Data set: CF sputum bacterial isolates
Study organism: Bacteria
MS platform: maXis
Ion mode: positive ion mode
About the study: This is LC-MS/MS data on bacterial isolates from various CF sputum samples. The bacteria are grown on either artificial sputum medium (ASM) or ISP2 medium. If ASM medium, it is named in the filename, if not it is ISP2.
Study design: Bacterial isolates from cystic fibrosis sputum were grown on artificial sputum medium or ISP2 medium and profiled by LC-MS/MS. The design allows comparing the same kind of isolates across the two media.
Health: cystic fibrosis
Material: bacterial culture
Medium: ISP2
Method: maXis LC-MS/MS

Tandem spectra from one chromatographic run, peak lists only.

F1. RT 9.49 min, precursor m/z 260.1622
big peaks [over 50%]	175.061	260.163
mid-size peaks [10 to 50%]	146.058	147.066	176.065	188.067
small peaks [up to 10%]	130.061	148.071	158.067	162.052	172.110	174.055	186.051	188.132	189.077

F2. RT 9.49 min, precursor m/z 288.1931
big peaks [over 50%]	175.061	288.193
mid-size peaks [10 to 50%]	130.060	146.057	147.065	176.067	186.050	188.070	189.077
small peaks [up to 10%]	133.051	148.068	159.070	159.106	174.049	187.061	202.086	216.102	220.862	244.188	259.136	286.173

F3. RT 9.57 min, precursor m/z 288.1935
big peaks [over 50%]	175.062	288.193
mid-size peaks [10 to 50%]	146.059	176.067	188.070
small peaks [up to 10%]	147.066	163.053	174.054	186.052	200.068

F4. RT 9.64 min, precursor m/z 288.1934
big peaks [over 50%]	175.061	288.193
mid-size peaks [10 to 50%]	176.066	188.067	189.075
small peaks [up to 10%]	146.057	147.067	186.051	195.864	202.083	286.183

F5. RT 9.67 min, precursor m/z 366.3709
big peaks [over 50%]	130.157	366.369
mid-size peaks [10 to 50%]	99.078	100.075	109.103	115.087	121.101	128.104	128.143	131.156	142.124	143.031	156.137	158.029	170.151	184.169	198.182	212.196	226.221	240.229	282.275	284.291	285.301	286.302	293.249	296.290	310.302	325.363	340.902
small peaks [up to 10%]	140.102	150.935	185.084	212.054	242.240	254.246	269.266

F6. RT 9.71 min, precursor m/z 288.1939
big peaks [over 50%]	175.061	288.194
mid-size peaks [10 to 50%]	176.065	186.051	188.070
small peaks [up to 10%]	130.060	133.051	147.067	159.067	174.056	187.055	189.074	190.084	286.175

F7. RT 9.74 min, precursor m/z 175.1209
big peaks [over 50%]	159.091	160.097
mid-size peaks [10 to 50%]	115.068	143.064	145.076	146.092	158.085	161.101	175.118
small peaks [up to 10%]	91.050	94.064	95.903	107.046	110.889	115.053	117.059	118.060	122.087	126.971	127.052	130.067	131.066	132.066	144.066	146.063	147.084	148.128	157.083	159.877	161.200	170.110	173.106

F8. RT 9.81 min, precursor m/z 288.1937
big peaks [over 50%]	175.061	288.194
mid-size peaks [10 to 50%]	146.057	147.065	176.066	188.069
small peaks [up to 10%]	130.066	172.073	174.049	186.055	200.068	202.085	286.175

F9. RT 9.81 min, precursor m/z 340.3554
big peaks [over 50%]	340.356
mid-size peaks [10 to 50%]	102.089
small peaks [up to 10%]	90.881	97.061	97.105	98.101	100.076	100.111	114.089	116.105	117.108	121.095	128.105	129.087	130.122	135.109	138.129	142.122	144.138	156.174	158.149	169.063	178.990	184.885	185.014	214.213	215.217	216.974	220.927	224.107	242.245	256.266	257.288	296.331	311.178	326.138

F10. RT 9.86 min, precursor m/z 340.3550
big peaks [over 50%]	340.352
mid-size peaks [10 to 50%]	102.088	107.086	109.099	110.105	111.080	114.091	116.105	118.969	121.098	125.096	126.103	130.124	133.094	141.071	147.070	157.085	158.154	163.150	167.137	168.981	174.900	175.058	184.211	200.068	201.133	203.087	256.199	256.265	278.828	296.231	311.147	312.327	326.171	329.185	338.227

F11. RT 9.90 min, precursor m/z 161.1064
big peaks [over 50%]	145.074	146.084	159.091
mid-size peaks [10 to 50%]	94.064	104.045	105.050	107.049	108.076	109.075	116.054	117.055	118.062	120.081	122.049	126.967	130.063	131.059	132.076	134.096	143.063	144.086	147.099	148.102	148.119	159.058	161.105
small peaks [up to 10%]	91.052	106.069	119.060	120.156	121.082	128.061	133.074	145.907	146.155	147.814

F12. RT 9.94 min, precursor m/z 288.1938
big peaks [over 50%]	175.061	288.193
mid-size peaks [10 to 50%]	176.066	188.067
small peaks [up to 10%]	146.056	147.065	174.054	186.053	189.073	202.083	286.178

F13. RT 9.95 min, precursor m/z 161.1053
big peaks [over 50%]	145.074	146.084	161.106
mid-size peaks [10 to 50%]	92.047	100.960	104.048	107.048	107.073	118.064	120.075	121.090	125.978	131.062	132.082	133.076	144.068	147.084	147.104	148.106	159.090
small peaks [up to 10%]	105.056	106.057	115.049	116.056	116.973	117.041	119.071	121.073	130.053	134.103	147.183

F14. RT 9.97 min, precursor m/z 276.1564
big peaks [over 50%]	175.061
mid-size peaks [10 to 50%]	130.059	146.056	147.064	174.047	176.063	188.068	202.085	274.175
small peaks [up to 10%]	118.067	133.046	145.823	162.056	177.068	179.964	187.053	189.074	191.054	194.001	196.076	203.074	206.967	208.105	216.084	216.169	217.103	235.123	244.128	247.128	249.139	250.138	258.092	259.127	262.147	273.134	274.121

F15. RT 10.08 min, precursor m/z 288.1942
big peaks [over 50%]	175.061	288.194
mid-size peaks [10 to 50%]	146.059	176.065	186.054	188.070
small peaks [up to 10%]	133.049	147.067	177.065	189.075	201.074	202.085

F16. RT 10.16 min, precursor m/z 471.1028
big peaks [over 50%]	116.053	172.113
mid-size peaks [10 to 50%]	128.143	157.016	158.956	171.006	173.116	174.111	186.088	200.953	205.085	245.790	255.046	263.174	267.044	268.264	271.958	285.995	286.038	309.180	320.006	329.163	336.797	355.166	453.352	456.330	469.143	469.317	471.102
small peaks [up to 10%]	109.102	117.051	118.053	121.912	169.075	185.901	189.013

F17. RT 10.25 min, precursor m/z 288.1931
big peaks [over 50%]	175.061	288.193
mid-size peaks [10 to 50%]	146.058	147.065	176.063	188.069	202.084
small peaks [up to 10%]	130.064	162.053	163.056	172.076	174.052	186.052	189.071	190.082	286.174

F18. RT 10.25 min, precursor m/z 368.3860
big peaks [over 50%]	368.387
mid-size peaks [10 to 50%]	130.156	256.258	312.324	313.327
small peaks [up to 10%]	100.079	109.101	128.098	128.139	130.123	131.159	180.170	186.181	238.245	257.263	276.226	279.727	314.326	328.913	331.935	333.964	335.408	340.670	342.214	366.381

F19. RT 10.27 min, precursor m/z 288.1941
big peaks [over 50%]	175.060	288.192
mid-size peaks [10 to 50%]	146.059	147.065	176.065	186.051	188.066	189.072
small peaks [up to 10%]	162.052	187.055	190.079	286.176

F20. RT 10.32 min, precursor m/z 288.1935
big peaks [over 50%]	175.061	288.194
mid-size peaks [10 to 50%]	188.069	189.075
small peaks [up to 10%]	93.879	118.065	130.062	133.055	146.057	147.065	174.053	176.066	177.068	186.058	190.071	202.084	286.182

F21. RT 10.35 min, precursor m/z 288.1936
big peaks [over 50%]	175.062	288.194
mid-size peaks [10 to 50%]	176.067	186.055	188.069
small peaks [up to 10%]	105.054	118.967	122.111	130.066	133.053	146.057	147.068	148.072	149.918	172.077	174.056	177.067	189.078	190.080	232.871	272.127	286.175

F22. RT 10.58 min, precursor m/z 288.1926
big peaks [over 50%]	175.061	288.194
mid-size peaks [10 to 50%]	176.066	186.052	188.069
small peaks [up to 10%]	115.139	118.063	146.062	147.066	152.952	155.061	161.042	162.056	163.054	187.819	189.076	190.080	202.081	215.092	232.086	240.868	273.142	286.167

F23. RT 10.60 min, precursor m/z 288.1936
big peaks [over 50%]	175.061	288.193
mid-size peaks [10 to 50%]	176.066	186.053	188.070
small peaks [up to 10%]	146.057	147.067	189.074

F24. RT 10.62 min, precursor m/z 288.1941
big peaks [over 50%]	175.061	288.194
mid-size peaks [10 to 50%]	176.066	186.051	188.068
small peaks [up to 10%]	130.066	146.059	147.065	148.069	158.051	173.082	174.055	189.075	203.089	286.177	286.283

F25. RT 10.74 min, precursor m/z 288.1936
big peaks [over 50%]	175.061	288.193
mid-size peaks [10 to 50%]	176.065	186.051	188.069
small peaks [up to 10%]	117.959	146.057	147.066	174.052	187.056	189.075	202.084	203.079	257.115	261.141	286.175

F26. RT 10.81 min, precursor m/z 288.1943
big peaks [over 50%]	175.060	288.194
mid-size peaks [10 to 50%]	147.065	176.067	186.052	188.068
small peaks [up to 10%]	130.062	146.057	148.068	172.074	174.055	202.083	286.174

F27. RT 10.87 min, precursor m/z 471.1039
big peaks [over 50%]	172.113
mid-size peaks [10 to 50%]	116.052	173.108	471.107
small peaks [up to 10%]	123.115	128.144	134.994	135.964	143.017	161.018	165.084	174.116	174.159	179.011	184.009	184.884	185.116	208.088	210.144	217.878	254.838	265.954	276.921	279.997	280.164	287.006	288.183	290.799	306.989	318.788	337.170	339.200	350.152	359.208	451.399	469.363

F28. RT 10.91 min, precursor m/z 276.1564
big peaks [over 50%]	175.061
mid-size peaks [10 to 50%]	146.057	147.067	176.064	188.066	202.083	274.174	276.153
small peaks [up to 10%]	119.068	120.973	130.065	132.043	142.972	148.065	150.069	160.078	161.043	162.054	174.051	189.074	190.082	201.108	203.086	210.113	212.011	216.093	219.118	221.122	228.109	231.119	234.095	246.107	247.119	261.143	262.143	263.150

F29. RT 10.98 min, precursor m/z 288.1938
big peaks [over 50%]	175.061	288.194
mid-size peaks [10 to 50%]	147.065	176.065	188.069
small peaks [up to 10%]	186.051	187.057	189.076	202.081	286.170

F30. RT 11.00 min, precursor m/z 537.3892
big peaks [over 50%]	537.389
mid-size peaks [10 to 50%]	232.139	299.050
small peaks [up to 10%]	95.083	116.047	129.988	156.983	157.103	197.975	227.109	231.140	235.912	242.851	260.180	262.863	265.968	266.263	273.789	296.248	299.070	300.063	326.095	331.172	332.153	333.267	359.028	363.780	368.137	372.151	381.785	389.832	423.425	428.400	431.315	520.455	535.517

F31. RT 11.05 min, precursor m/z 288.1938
big peaks [over 50%]	175.062	288.193
mid-size peaks [10 to 50%]	147.066	176.065
small peaks [up to 10%]	130.061	146.058	148.067	186.055	187.057	188.068	189.072	201.071	202.087	286.182

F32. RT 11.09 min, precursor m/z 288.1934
big peaks [over 50%]	175.062	288.193
mid-size peaks [10 to 50%]	146.058	147.064	176.067	186.053	188.070
small peaks [up to 10%]	133.050	189.073	261.145	286.174

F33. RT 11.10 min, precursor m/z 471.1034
big peaks [over 50%]	116.052	172.112
mid-size peaks [10 to 50%]	128.141	173.118
small peaks [up to 10%]	117.059	128.956	173.006	184.884	205.115	206.002	213.191	216.140	222.852	235.134	245.131	252.911	263.134	265.964	270.970	286.007	286.032	287.034	288.025	305.100	311.291	329.177	330.203	354.819	355.269	399.278	408.350	457.237	468.421	469.338	469.409	471.103

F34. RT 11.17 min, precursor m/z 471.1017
big peaks [over 50%]	172.113
mid-size peaks [10 to 50%]	116.052	268.021	471.101
small peaks [up to 10%]	128.141	134.997	169.154	173.119	174.106	174.152	185.886	187.030	200.860	204.091	208.073	219.876	222.900	255.235	258.285	258.944	284.016	286.033	288.026	288.137	296.156	301.140	329.239	358.162	376.777	452.208	469.385

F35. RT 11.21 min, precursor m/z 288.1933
big peaks [over 50%]	175.061	288.194
mid-size peaks [10 to 50%]	188.067
small peaks [up to 10%]	130.065	146.056	147.065	148.067	174.054	176.064	186.054	187.061	189.074	190.085	200.070	201.080	202.083	216.102	286.182

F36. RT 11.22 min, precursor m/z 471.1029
big peaks [over 50%]	172.112
mid-size peaks [10 to 50%]	116.050
small peaks [up to 10%]	107.962	109.099	118.047	121.097	128.141	129.152	136.008	156.978	173.115	173.800	174.122	184.886	187.121	208.076	210.063	211.022	220.023	226.944	246.915	263.111	263.795	268.011	269.982	288.018	295.160	298.027	309.822	317.802	368.201	372.146	430.271	442.234	456.254	469.342

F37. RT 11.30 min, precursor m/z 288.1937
big peaks [over 50%]	175.061	288.192
mid-size peaks [10 to 50%]	146.058	147.067	176.067	186.051	188.069	189.071
small peaks [up to 10%]	158.056	162.053	174.052	202.081	216.103	286.188

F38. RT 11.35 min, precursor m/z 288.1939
big peaks [over 50%]	175.061	288.194
mid-size peaks [10 to 50%]	146.059	147.066	176.063	188.067
small peaks [up to 10%]	161.045	174.055	186.052	189.075	190.081	202.086	261.139

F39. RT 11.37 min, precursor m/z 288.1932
big peaks [over 50%]	175.060	288.194
mid-size peaks [10 to 50%]	147.064	176.066	186.054	188.069	189.075
small peaks [up to 10%]	118.066	146.058	148.069	162.055	177.072	208.123	286.175

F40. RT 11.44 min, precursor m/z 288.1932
big peaks [over 50%]	175.061	288.194
mid-size peaks [10 to 50%]	176.064	188.068
small peaks [up to 10%]	132.084	133.052	146.058	147.064	158.060	163.058	171.016	174.051	174.133	185.870	186.053	187.062	189.074	202.083	229.146	260.149	286.182
